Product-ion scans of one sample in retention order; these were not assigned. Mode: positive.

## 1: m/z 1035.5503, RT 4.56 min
big peaks | 392.195 635.857 636.358 640.370
mid-size peaks | 120.081 173.129 296.160 323.172 395.231 410.205 491.264 526.271 636.860 641.371 643.358 673.340 922.469
small peaks | 201.124 212.141 226.119 278.151 295.141 367.236 509.276 543.315 643.858 942.496 942.832

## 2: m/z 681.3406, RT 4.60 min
big peaks | 227.103
mid-size peaks | 120.082 166.088 199.109 217.136 228.106 245.129 265.157 326.172 345.162 373.156 375.175 393.183 403.168 471.225 472.227 502.237 543.260 573.273
small peaks | 70.066 173.127 183.151 264.124 421.176 439.189 491.255 503.241 555.262

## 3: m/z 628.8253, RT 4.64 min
big peaks | 120.081
mid-size peaks | 217.134 223.108 227.103 245.130 267.149 295.145 326.173 394.214 471.225
small peaks | 121.084 169.098 199.109 219.150 224.110 228.104 247.144 268.154 296.148 298.177 327.175 374.175 395.215 465.252 472.230 473.242 542.266 548.276

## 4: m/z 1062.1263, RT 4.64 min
big peaks | 227.176 390.241 662.343 1062.127
mid-size peaks | 136.076 199.181 273.110 279.134 307.131 436.173 441.309 533.300 549.258 634.348 663.346 730.957 858.468 971.551
small peaks | 211.145 231.171 391.243 420.215 505.305 731.458 946.541 947.044 972.554 1003.085

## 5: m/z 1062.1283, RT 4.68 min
big peaks | 635.857 636.359 1062.127
mid-size peaks | 120.081 136.076 226.119 227.104 227.175 307.131 323.172 326.173 390.240 392.194 395.229 436.174 441.311 475.223 526.273 527.284 533.302 583.325 584.331 636.862 638.354 640.367 643.354 662.346 730.962

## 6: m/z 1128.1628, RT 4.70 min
big peaks | 1128.162
mid-size peaks | 261.161 374.246 441.309 794.414 795.417
small peaks | 211.145 233.166 258.109 262.164 292.131 375.249 405.214 421.174 509.315 534.258 537.309 665.369 666.371 681.327 990.536 1012.578 1013.078 1013.582 1069.123 1069.621 1094.679 1103.623

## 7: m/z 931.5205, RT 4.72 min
big peaks | 136.076 143.118 231.171 233.129 649.327 649.828 722.860 779.403 779.905
mid-size peaks | 86.097 169.134 171.113 197.130 211.144 258.109 261.125 292.131 421.174 441.309 613.805 723.361 734.379 734.879 807.913 835.944 836.445 864.457 921.508

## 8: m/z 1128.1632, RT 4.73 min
big peaks | 261.161 374.245 1128.163
mid-size peaks | 233.165 244.130 292.130 405.214 421.174 441.309 537.309 655.372 665.370 794.414 795.418
small peaks | 120.082 211.144 231.171 258.109 262.165 277.155 375.248 407.194 509.316 534.257 656.376 666.367 1013.078 1094.681

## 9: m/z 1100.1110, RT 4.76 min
big peaks | 714.885 715.386
mid-size peaks | 300.193 340.163 453.248 638.355 715.887 933.543 968.531 1032.615 1033.618
small peaks | 197.129 201.124 226.120 296.198 365.219 463.257 537.304 583.326 609.341 707.381 716.387 834.475 846.445 934.551 968.025 969.030 1071.594

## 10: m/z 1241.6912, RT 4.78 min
big peaks | 441.309 640.368 649.324 649.825 730.957 731.458 734.376 734.880 807.913 808.415 864.455 864.956 920.996 921.500 1131.080 1131.582 1132.083 1151.701 1152.701 1241.688
mid-size peaks | 613.806 722.859 723.361 779.400 779.902 865.456 922.000 1094.680

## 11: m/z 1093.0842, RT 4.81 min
big peaks | 640.368 655.369
mid-size peaks | 120.081 187.145 215.139 323.173 338.173 392.194 395.231 407.195 410.205 425.204 491.263 506.264 526.272 641.372 654.384 656.372 673.340
small peaks | 159.112 187.108 231.171 296.162 524.275 558.315 705.906 706.407 1014.206

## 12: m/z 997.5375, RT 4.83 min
big peaks | 227.103 326.173 340.163 475.224 583.326
mid-size peaks | 120.080 197.127 226.119 245.127 249.127 281.126 299.136 341.155 342.181 343.166 365.220 371.163 394.210 453.245 455.265 476.229 584.329 585.270 609.343 638.353 809.424 864.462 908.493

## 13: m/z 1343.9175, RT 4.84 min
big peaks | 229.155
mid-size peaks | 136.076 159.092
small peaks | 227.103 230.158 244.129 285.154 313.152 326.172 328.223 350.150 471.233 475.226 476.224 499.230 583.327 640.369 662.299 663.296 825.363 826.361 924.429 925.432 1002.519 1032.608 1057.536 1152.579 1274.622

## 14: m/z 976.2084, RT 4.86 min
big peaks | 136.076 169.134 182.045 183.150 197.129 231.171 263.070 292.131 339.204 441.310 473.209 672.306 730.958 819.377 932.461
mid-size peaks | 86.097 211.145 246.044 258.109 410.243 421.173 445.214 557.310 601.268 615.875 731.459 733.359 933.465

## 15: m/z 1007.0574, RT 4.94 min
big peaks | 227.103 300.193 475.224 583.328
mid-size peaks | 199.108 201.124 226.120 249.127 296.198 326.173 340.164 342.181 365.220 453.249 455.267 463.256 476.226 537.305 584.329 638.354 707.379 809.420 834.474 908.495 933.544 968.029 968.528
small peaks | 609.344

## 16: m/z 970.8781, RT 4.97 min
big peaks | 183.150 211.144 231.171 339.204 441.309 656.311 916.465
mid-size peaks | 86.097 136.076 169.134 197.129 219.080 247.075 258.109 292.130 344.129 410.242 421.174 457.214 557.311 585.273 615.874 670.396 730.957 731.458 783.480 803.380 921.536

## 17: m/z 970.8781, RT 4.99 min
big peaks | 136.076 183.150 211.145 231.171 339.204 441.309 656.310
mid-size peaks | 86.097 169.134 197.129 219.080 247.075 258.109 292.130 344.129 410.243 421.174 457.214 557.311 585.273 615.875 670.396 730.956 731.458 783.481 803.380 916.465 921.536

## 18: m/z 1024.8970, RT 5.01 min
big peaks | 136.076 169.134 197.129 231.171 258.109 292.131 339.204 355.097 421.174 441.310 512.747 730.957 731.458 764.332 911.403
mid-size peaks | 86.097 183.150 211.145 310.214 327.102 345.113 410.243 497.740 557.311 569.289 615.875 670.396 779.371

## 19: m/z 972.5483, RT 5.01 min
big peaks | 231.171 339.204 441.310 656.311
mid-size peaks | 86.097 136.076 169.134 183.150 197.129 211.144 219.080 247.075 258.109 292.130 344.129 410.243 421.174 557.312 585.273 615.875 670.396 730.956 731.458 783.481 803.380 916.466 917.469 921.537

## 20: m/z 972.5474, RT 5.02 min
big peaks | 211.145 231.171 339.204 441.309 656.311
mid-size peaks | 86.097 136.076 169.134 183.150 197.129 219.080 247.075 258.110 292.130 344.129 410.243 421.174 557.312 585.274 615.875 670.397 730.957 731.458 783.481 803.381 916.466 917.468 921.537

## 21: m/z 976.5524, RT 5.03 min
big peaks | 183.150 211.145 219.080 231.171 339.204
mid-size peaks | 86.097 136.076 169.134 171.077 197.129 247.076 292.130 344.129 410.243 441.309 457.216 557.312 615.874 656.311 670.395 730.956 731.458 783.479 803.379 895.847 896.180 896.517 916.467

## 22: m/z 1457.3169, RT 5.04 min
big peaks | 1455.314 1455.816
mid-size peaks | 339.204 656.311 803.380 916.465 1029.551 1151.702 1457.319
small peaks | 344.129 410.242 441.309 557.311 585.273 657.313 670.396 804.384 898.553 917.468 1030.553 1031.555 1094.680 1152.704 1192.616 1193.618 1332.780 1449.719 1450.722

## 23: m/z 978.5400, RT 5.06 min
big peaks | 183.150 211.145 219.081 231.171 339.204 441.310
mid-size peaks | 86.097 136.076 169.134 171.077 197.128 247.075 292.130 344.130 410.243 457.213 557.311 585.275 656.310 670.396 730.956 731.458 783.481 803.379 895.847 896.183 896.515 916.466

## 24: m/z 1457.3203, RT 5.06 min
big peaks | 1455.313 1455.815
mid-size peaks | 339.204 656.311 803.380 916.465 1029.551 1030.553 1151.701 1457.318
small peaks | 344.129 410.242 441.309 557.311 585.273 657.314 670.395 742.453 804.383 898.552 917.468 1031.553 1094.679 1152.704 1192.615 1193.618 1449.719 1450.723

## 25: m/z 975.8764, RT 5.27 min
big peaks | 183.149 211.145 219.080 231.171 344.129 354.204 441.309 671.310
mid-size peaks | 86.097 136.076 169.134 197.129 247.076 258.109 292.131 421.174 425.240 457.215 572.308 600.273 615.876 685.394 730.956 731.458 798.479 818.379 921.535 931.463

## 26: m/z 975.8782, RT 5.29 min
big peaks | 183.150 211.145 219.081 231.171 344.129 354.205 425.242 441.309 671.310
mid-size peaks | 86.097 136.076 169.134 171.077 197.129 247.075 258.109 292.130 421.174 457.214 572.310 600.272 615.875 685.395 730.958 731.458 798.481 818.381 931.466

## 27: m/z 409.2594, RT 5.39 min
big peaks | 409.257
mid-size peaks | 407.242
small peaks | 95.087 107.084 121.102 145.100 147.116 149.132 175.151 279.235 337.237 353.266 390.193

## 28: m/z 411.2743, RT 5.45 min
big peaks | 409.258 411.274
small peaks | 269.136

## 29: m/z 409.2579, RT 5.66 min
big peaks | 309.258 355.264 409.259
mid-size peaks | 145.101 149.132 215.181 310.262 337.254 356.268 373.276 407.242
small peaks | 107.083 109.101 121.100 133.100 147.115 159.117 199.150 201.163 213.163 227.179 229.161 245.152 255.174 259.170 319.245 327.270 338.258

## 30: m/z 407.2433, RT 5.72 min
big peaks | 407.240
small peaks | 135.123 193.054 241.075 405.221

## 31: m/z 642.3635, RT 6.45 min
big peaks | 339.290
mid-size peaks | 152.071 188.092 340.293 558.321
small peaks | 122.060 134.060 140.071 170.081 189.095 206.103 220.036 294.074 540.309 541.311 559.323 588.332 606.342

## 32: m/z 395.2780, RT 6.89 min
big peaks | 395.276
mid-size peaks | 155.009
small peaks | 109.101 369.198 393.259

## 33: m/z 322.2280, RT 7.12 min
big peaks | 112.029 131.000 149.011 303.186
mid-size peaks | 93.020 141.091 167.024 223.050 267.163 285.175 293.213 304.188 304.230
small peaks | 81.070 95.086 99.019 107.085 112.987 121.031 125.096 146.060 169.122 174.094 285.243 286.179

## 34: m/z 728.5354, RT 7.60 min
big peaks | 377.267
mid-size peaks | 374.258 374.760 378.270
small peaks | 197.120 206.124 243.143 337.205 375.261

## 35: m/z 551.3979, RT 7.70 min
big peaks | 337.205 374.260
mid-size peaks | 149.012 197.119 206.124 355.215 374.760 509.280
small peaks | 93.071 107.083 112.025 123.120 131.001 167.024 243.143 263.235 319.197 320.201 335.166 338.207 375.172 375.262 376.177 377.258 393.232 510.287 548.317 549.374

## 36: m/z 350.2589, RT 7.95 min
big peaks | 331.216
mid-size peaks | 95.085 112.029 131.001 149.011 167.021 223.050 313.205 313.273 332.218
small peaks | 71.086 81.070 83.085 85.101 97.098 99.023 109.100 132.005 150.015 231.142 239.237 257.247 295.196 296.191 314.207 314.281 335.210 350.258

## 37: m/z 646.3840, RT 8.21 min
big peaks | 217.122 261.149 325.217
mid-size peaks | 161.059 326.221
small peaks | 175.112 177.091 205.086 218.125 262.152 367.229 391.231

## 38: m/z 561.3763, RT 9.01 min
big peaks | 561.378
mid-size peaks | 225.110
small peaks | 95.084 281.136 337.272 559.408

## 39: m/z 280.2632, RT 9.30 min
big peaks | 280.263
small peaks | 96.044 149.023 201.047 219.057

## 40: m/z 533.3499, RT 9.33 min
big peaks | 361.193 417.255
mid-size peaks | 305.131 362.194 418.261 473.315 495.299
small peaks | 249.065 306.135 365.107 366.116 474.323 496.304

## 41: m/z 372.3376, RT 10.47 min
big peaks | 233.190
mid-size peaks | 217.155
small peaks | 175.111 234.190

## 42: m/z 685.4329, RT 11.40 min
big peaks | 685.435
small peaks | 553.334

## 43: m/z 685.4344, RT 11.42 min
big peaks | 685.435
small peaks | 682.449

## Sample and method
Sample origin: Mus musculus
Instrument: impact
Study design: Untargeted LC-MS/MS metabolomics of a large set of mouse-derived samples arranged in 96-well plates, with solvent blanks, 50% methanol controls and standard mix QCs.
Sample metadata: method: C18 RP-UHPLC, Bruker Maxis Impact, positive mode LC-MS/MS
